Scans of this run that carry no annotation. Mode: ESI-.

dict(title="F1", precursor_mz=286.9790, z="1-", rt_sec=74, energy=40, masses=[79.958, 124.008], heights=[11, 100])

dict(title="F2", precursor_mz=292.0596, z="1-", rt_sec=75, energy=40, masses=[79.958, 124.008, 145.062, 292.060], heights=[9, 100, 7, 3])

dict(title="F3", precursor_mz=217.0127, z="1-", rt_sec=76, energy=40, masses=[89.025], heights=[100])

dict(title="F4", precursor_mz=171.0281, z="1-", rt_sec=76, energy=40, masses=[89.025], heights=[100])

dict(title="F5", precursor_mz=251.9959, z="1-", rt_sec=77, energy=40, masses=[79.958, 89.025, 124.008, 154.013], heights=[12, 7, 100, 8])

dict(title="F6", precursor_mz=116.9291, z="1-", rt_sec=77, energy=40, masses=[73.030, 99.926, 100.926, 116.929], heights=[1, 30, 1, 100])

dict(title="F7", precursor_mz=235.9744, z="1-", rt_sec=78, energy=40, masses=[59.014, 79.958, 124.008, 191.985, 235.974], heights=[100, 3, 34, 8, 5])

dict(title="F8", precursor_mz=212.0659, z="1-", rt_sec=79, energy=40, masses=[88.041, 130.063], heights=[100, 24])

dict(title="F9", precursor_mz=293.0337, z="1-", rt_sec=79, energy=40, masses=[79.958, 88.041, 124.008, 130.062], heights=[12, 16, 100, 5])

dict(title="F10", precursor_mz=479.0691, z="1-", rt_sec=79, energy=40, masses=[59.014, 88.041, 128.036, 130.063, 212.066, 241.092, 283.115], heights=[4, 100, 4, 47, 12, 4, 20])

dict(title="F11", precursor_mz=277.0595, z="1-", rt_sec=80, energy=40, masses=[79.958, 88.041, 124.008, 130.062], heights=[9, 6, 100, 3])

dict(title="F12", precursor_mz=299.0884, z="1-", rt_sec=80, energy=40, masses=[88.041, 130.063], heights=[100, 39])

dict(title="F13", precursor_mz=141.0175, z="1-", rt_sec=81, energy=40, masses=[59.014], heights=[100])

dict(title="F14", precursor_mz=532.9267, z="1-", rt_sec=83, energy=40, masses=[59.014, 141.017, 144.892, 156.991, 238.995, 302.285, 342.402, 343.303], heights=[100, 84, 4, 18, 9, 11, 5, 4])

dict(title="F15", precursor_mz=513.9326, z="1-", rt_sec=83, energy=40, masses=[59.014, 141.018, 191.985, 235.974, 317.976, 501.541], heights=[100, 36, 6, 71, 15, 5])

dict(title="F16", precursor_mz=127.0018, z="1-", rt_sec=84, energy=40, masses=[59.014, 116.843], heights=[100, 5])

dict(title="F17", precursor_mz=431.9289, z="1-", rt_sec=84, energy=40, masses=[59.014, 156.991, 191.985, 208.951, 222.048, 235.974, 302.272, 302.306], heights=[100, 6, 9, 5, 4, 79, 5, 6])

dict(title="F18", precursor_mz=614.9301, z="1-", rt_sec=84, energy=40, masses=[59.014, 141.017, 156.991, 223.020, 238.995, 302.296, 320.998], heights=[81, 100, 8, 14, 6, 9, 9])

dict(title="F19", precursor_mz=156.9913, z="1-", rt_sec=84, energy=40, masses=[59.014], heights=[100])

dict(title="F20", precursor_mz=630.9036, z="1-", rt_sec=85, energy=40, masses=[59.014, 72.090, 141.017, 156.992, 238.993, 302.299, 321.085, 336.970, 399.969], heights=[100, 5, 97, 34, 30, 21, 6, 8, 6])

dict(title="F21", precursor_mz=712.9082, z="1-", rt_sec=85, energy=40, masses=[59.014, 134.035, 141.017, 146.155, 214.803, 223.021, 238.995, 302.285, 320.998, 447.282, 535.758], heights=[97, 6, 100, 7, 7, 12, 9, 25, 19, 6, 7])

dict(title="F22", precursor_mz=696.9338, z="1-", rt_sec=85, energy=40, masses=[59.014, 141.017, 186.100, 206.192, 223.022, 305.023], heights=[73, 100, 7, 7, 11, 15])

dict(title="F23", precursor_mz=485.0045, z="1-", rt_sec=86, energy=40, masses=[59.014, 141.017, 226.278, 302.275, 359.664], heights=[78, 100, 14, 15, 16])

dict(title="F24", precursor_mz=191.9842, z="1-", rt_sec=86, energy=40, masses=[59.014, 107.927], heights=[100, 4])

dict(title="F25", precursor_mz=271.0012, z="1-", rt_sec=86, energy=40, masses=[71.014, 93.046, 106.041, 108.057, 116.072, 129.910, 131.083, 167.930, 173.104, 197.972, 224.997, 227.012, 229.931, 271.001], heights=[14, 15, 32, 27, 45, 15, 46, 17, 26, 24, 29, 27, 26, 100])

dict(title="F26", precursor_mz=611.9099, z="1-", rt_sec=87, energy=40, masses=[59.014, 141.018, 149.135, 235.975, 295.142, 302.283, 317.980, 328.814, 393.473], heights=[100, 38, 19, 75, 20, 31, 27, 17, 21])

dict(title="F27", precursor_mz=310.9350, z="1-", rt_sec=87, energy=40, masses=[59.014, 78.960, 129.986, 156.992, 209.103, 265.829, 302.288], heights=[100, 28, 17, 33, 19, 15, 52])

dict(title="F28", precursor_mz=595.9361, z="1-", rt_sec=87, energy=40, masses=[59.014, 77.915, 181.901, 235.975, 277.073, 302.265, 302.306], heights=[53, 34, 35, 36, 34, 63, 100])

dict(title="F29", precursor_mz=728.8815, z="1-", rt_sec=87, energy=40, masses=[58.075, 59.014, 100.919, 141.017, 156.991, 302.279, 336.970, 376.148], heights=[17, 100, 20, 75, 23, 41, 27, 25])

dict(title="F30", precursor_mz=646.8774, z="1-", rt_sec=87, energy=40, masses=[59.014, 61.943, 137.115, 156.992, 298.310, 301.998, 302.292, 616.059], heights=[100, 24, 26, 71, 36, 26, 73, 33])

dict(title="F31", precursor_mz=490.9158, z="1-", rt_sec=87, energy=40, masses=[59.014, 141.018, 156.992, 320.343, 424.732], heights=[100, 29, 34, 14, 14])

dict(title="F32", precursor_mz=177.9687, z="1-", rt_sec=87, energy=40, masses=[59.014, 78.959, 90.924, 91.931, 96.970, 151.953], heights=[100, 3, 4, 4, 7, 4])

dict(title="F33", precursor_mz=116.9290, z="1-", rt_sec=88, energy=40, masses=[99.926, 100.926, 116.929], heights=[34, 3, 100])

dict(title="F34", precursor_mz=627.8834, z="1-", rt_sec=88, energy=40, masses=[50.929, 59.014, 98.929, 107.923, 180.130, 235.975, 302.298, 447.384, 466.664], heights=[58, 89, 52, 53, 52, 100, 72, 58, 71])

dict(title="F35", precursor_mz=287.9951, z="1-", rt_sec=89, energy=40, masses=[54.983, 59.014, 79.052, 94.033, 105.041, 139.079], heights=[13, 100, 15, 12, 12, 11])

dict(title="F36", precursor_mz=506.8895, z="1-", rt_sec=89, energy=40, masses=[59.014, 65.080, 69.893, 124.881, 156.991, 168.990, 202.977, 302.298, 370.311, 479.560], heights=[58, 26, 25, 33, 40, 26, 33, 100, 29, 29])

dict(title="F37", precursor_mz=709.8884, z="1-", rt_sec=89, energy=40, masses=[59.014, 235.974, 252.225, 302.274, 302.307, 341.976, 547.274], heights=[100, 62, 38, 92, 53, 48, 44])

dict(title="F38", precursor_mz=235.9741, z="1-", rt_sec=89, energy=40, masses=[59.014, 191.985, 235.974], heights=[100, 8, 5])

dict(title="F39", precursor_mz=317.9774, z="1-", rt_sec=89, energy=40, masses=[59.014, 141.017, 191.985, 235.974, 302.300], heights=[100, 7, 11, 62, 4])

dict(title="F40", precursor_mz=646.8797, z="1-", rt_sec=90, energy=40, masses=[176.860, 197.104, 425.746, 515.057], heights=[73, 71, 79, 100])

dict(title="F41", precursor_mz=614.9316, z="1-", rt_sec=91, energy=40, masses=[59.014, 141.018, 181.998, 282.068, 302.274, 302.311, 439.659, 465.824], heights=[100, 95, 25, 31, 61, 47, 30, 27])

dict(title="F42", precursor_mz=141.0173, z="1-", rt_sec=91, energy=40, masses=[59.014], heights=[100])

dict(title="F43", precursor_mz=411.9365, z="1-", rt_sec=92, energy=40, masses=[59.014, 74.912, 176.026, 202.970, 235.974], heights=[100, 19, 26, 24, 56])

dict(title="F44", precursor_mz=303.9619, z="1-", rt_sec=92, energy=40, masses=[59.014, 115.100, 177.968, 233.248], heights=[100, 30, 84, 29])

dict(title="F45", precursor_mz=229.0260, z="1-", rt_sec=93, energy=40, masses=[53.046, 78.960, 134.013, 145.099, 145.849, 167.929, 209.119, 229.026], heights=[7, 9, 8, 10, 7, 9, 8, 100])

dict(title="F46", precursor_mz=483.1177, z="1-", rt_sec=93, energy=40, masses=[51.081, 59.014, 145.015, 151.906, 248.180, 278.853, 302.297], heights=[39, 69, 100, 36, 39, 36, 85])

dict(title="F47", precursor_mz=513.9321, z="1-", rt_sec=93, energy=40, masses=[59.014, 67.973, 94.875, 141.017, 235.974, 273.036, 302.281, 302.318, 321.278, 345.223], heights=[100, 10, 10, 27, 82, 11, 24, 15, 11, 10])

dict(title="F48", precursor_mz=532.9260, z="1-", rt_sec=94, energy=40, masses=[52.090, 52.807, 57.349, 58.306, 59.014, 59.789, 80.786, 141.017, 155.984, 177.243, 225.684], heights=[55, 51, 61, 56, 100, 53, 57, 78, 55, 55, 69])

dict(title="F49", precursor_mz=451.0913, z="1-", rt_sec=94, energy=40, masses=[50.024, 59.014, 102.871, 112.989, 145.015, 156.992, 310.077, 419.061, 451.090], heights=[14, 46, 13, 40, 46, 15, 15, 17, 100])

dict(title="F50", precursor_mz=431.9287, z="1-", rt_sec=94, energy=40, masses=[59.014, 66.015, 91.024, 235.868, 235.974, 266.200], heights=[100, 6, 8, 7, 66, 7])

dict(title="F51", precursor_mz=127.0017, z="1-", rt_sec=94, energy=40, masses=[59.014, 93.916], heights=[100, 27])

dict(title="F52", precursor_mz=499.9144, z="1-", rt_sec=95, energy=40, masses=[51.042, 59.014, 100.879, 129.905, 129.981, 156.997, 162.989, 235.973, 369.914], heights=[71, 100, 64, 83, 71, 71, 67, 90, 72])

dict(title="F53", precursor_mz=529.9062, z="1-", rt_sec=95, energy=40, masses=[56.959, 59.014, 80.965, 235.973, 276.957, 302.305, 417.402], heights=[27, 100, 34, 88, 26, 41, 33])

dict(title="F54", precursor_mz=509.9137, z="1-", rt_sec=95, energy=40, masses=[51.695, 51.740, 59.014, 129.902, 262.625, 314.812], heights=[71, 59, 100, 73, 68, 65])

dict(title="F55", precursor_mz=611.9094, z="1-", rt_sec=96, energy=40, masses=[56.454, 59.014, 78.960, 484.493], heights=[71, 84, 100, 90])

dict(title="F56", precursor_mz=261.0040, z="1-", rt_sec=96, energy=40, masses=[59.014, 80.961, 111.020, 129.900, 138.889, 209.132], heights=[30, 27, 100, 36, 26, 28])

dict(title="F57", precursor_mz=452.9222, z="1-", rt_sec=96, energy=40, masses=[59.014, 69.916, 71.992, 72.022, 214.756], heights=[100, 78, 80, 80, 82])

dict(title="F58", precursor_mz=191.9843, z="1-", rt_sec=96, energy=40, masses=[59.014, 107.927], heights=[100, 6])

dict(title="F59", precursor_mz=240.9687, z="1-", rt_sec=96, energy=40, masses=[59.014, 78.959, 149.127, 154.934, 166.849, 213.945], heights=[100, 6, 7, 9, 6, 10])

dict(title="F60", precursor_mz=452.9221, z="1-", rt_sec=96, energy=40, masses=[59.014, 125.139, 193.963, 207.835, 325.361], heights=[100, 50, 54, 53, 56])

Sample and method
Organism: Mus musculus
MS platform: Thermo Q Exactive HF hybrid Orbitrap
Study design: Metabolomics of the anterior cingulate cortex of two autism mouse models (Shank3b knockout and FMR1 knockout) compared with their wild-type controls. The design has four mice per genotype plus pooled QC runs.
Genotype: Shank3b knockout
Material: anterior cingulate cortex
This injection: chromatography: Reversed phase; Thermo Hypersil GOLD aQ (100 x 2.1mm,1.9um); sample source: Anterior Cingulate Cortex; treatment: KO
Title: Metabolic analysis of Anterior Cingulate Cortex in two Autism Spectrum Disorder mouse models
